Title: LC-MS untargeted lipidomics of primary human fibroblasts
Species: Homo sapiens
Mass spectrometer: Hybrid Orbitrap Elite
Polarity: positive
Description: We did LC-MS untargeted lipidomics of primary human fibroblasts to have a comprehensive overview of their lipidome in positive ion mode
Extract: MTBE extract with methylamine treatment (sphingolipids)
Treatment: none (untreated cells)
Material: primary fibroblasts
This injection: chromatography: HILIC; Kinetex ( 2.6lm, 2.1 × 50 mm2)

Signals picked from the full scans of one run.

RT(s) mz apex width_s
184 464.300 6.5e3 7
184 373.314 5.8e3 9
184 760.518 3.9e3 7
185 400.342 1.7e4 34
185 338.233 1.2e4 44
185 584.452 9.9e3 32
185 303.228 9.9e3 4
185 405.263 8.6e3 16
185 201.020 7.6e3 7
185 268.212 7.4e3 7
185 339.345 4.9e3 14
185 546.363 4.7e3 6
185 369.347 3.0e4 7
185 512.415 1.4e4 51
185 407.206 1.1e4 32
185 463.316 1.1e4 2
185 328.321 9.4e3 4
185 495.814 7.1e3 6
185 810.557 6.7e3 8
185 610.467 6.5e3 13
185 543.408 6.3e3 16
185 876.802 5.6e3 28
185 266.248 5.4e3 10
185 251.176 5.1e3 8
186 664.624 1.9e4 56
186 471.130 1.4e4 5
186 523.222 1.0e4 3
186 494.206 9.1e3 4
186 314.233 8.0e3 30
186 209.140 7.0e3 5
186 477.368 6.2e3 6
186 528.353 5.8e3 7
186 624.640 5.7e3 11
186 294.279 5.4e3 15
186 537.164 5.4e3 6
186 257.303 5.1e3 23
186 628.479 4.9e3 7
187 440.358 1.1e4 58
187 248.237 1.1e4 39
187 244.206 1.1e4 18
187 547.938 1.1e4 5
187 502.374 9.2e3 100
187 379.332 8.5e3 12
187 353.222 7.7e3 7
187 1076.840 7.3e3 4
187 350.326 6.9e3 15
187 367.238 6.8e3 4
187 433.331 6.5e3 12
187 337.249 5.9e3 12
187 824.770 5.5e3 11
187 445.408 5.5e3 9
187 228.232 5.0e3 5
187 226.180 4.3e3 12
188 428.373 1.3e4 36
188 373.351 9.1e3 28
188 300.290 7.4e3 9
188 601.471 7.3e3 10
188 528.410 6.2e3 26
188 429.340 5.9e3 4
188 287.077 5.6e3 10
188 297.242 5.2e3 12
188 374.254 4.3e3 5
189 674.505 2.0e4 5
189 402.094 1.1e4 11
189 436.269 1.0e4 9
189 554.441 9.7e3 12
189 582.436 8.3e3 32
189 296.306 6.9e3 7
189 457.372 6.6e3 9
189 344.280 6.4e3 15
189 586.431 5.8e3 7
189 389.345 5.4e3 17
189 556.457 5.4e3 12
189 388.269 5.1e3 8
189 329.252 5.0e3 6
190 304.285 2.7e4 4
190 611.580 1.3e4 30
190 386.290 8.1e3 10
190 496.269 7.6e3 5
190 628.442 6.5e3 11
190 372.223 5.8e3 8
190 389.269 5.7e3 10
190 572.436 5.5e3 12
190 457.436 4.8e3 7
190 372.311 1.7e4 12
190 275.197 1.1e4 5
190 364.296 8.7e3 10
190 318.279 7.4e3 24
190 373.306 7.1e3 7
190 394.353 6.9e3 17
190 354.300 6.5e3 7
191 256.202 2.1e4 4
191 341.307 1.3e4 5
191 479.392 1.1e4 24
191 456.238 8.0e3 4
191 277.910 6.3e3 10
191 374.186 6.2e3 10
191 833.242 6.2e3 13
191 239.176 5.9e3 17
191 451.361 5.8e3 13
